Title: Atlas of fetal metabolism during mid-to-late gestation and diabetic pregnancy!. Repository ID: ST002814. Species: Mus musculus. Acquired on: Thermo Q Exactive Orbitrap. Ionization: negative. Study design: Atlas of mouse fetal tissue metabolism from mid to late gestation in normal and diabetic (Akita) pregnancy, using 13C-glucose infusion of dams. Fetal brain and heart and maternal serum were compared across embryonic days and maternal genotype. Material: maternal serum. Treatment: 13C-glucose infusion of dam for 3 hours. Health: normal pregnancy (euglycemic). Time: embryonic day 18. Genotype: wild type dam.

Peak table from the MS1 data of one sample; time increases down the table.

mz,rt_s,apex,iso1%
99.0411,996,9.7e4,-
144.9560,996,9.1e4,-
180.9245,996,8.7e4,-
228.9212,999,5.3e5,-
189.0084,999,5.2e5,-
590.8116,999,5.2e5,-
122.9622,999,4.7e5,-
738.7529,999,4.5e5,-
908.7033,999,4.0e5,-
101.0115,999,3.7e5,-
771.7394,999,3.5e5,-
526.8245,999,3.5e5,-
294.7704,999,3.5e5,-
601.8028,999,3.5e5,-
166.9786,999,3.2e5,-
802.7375,999,3.2e5,-
462.8659,999,3.0e5,-
399.8820,999,2.9e5,-
166.8976,999,2.9e5,-
334.7303,999,2.8e5,-
294.8430,999,2.7e5,-
123.9998,999,2.7e5,-
334.9159,999,2.5e5,-
188.9034,999,2.4e5,-
206.9807,999,2.4e5,-
162.9810,999,2.4e5,-
310.9335,999,2.3e5,-
122.9571,999,2.2e5,-
162.9026,999,2.2e5,-
228.8831,999,2.1e5,-
270.9777,999,2.1e5,-
188.9561,999,2.1e5,-
188.9205,999,2.1e5,-
334.8232,999,2.0e5,-
431.8667,999,2.0e5,-
758.7487,999,1.9e5,-
580.3092,999,1.8e5,-
548.8252,999,1.8e5,-
568.8302,999,1.8e5,-
228.9083,999,1.7e5,-
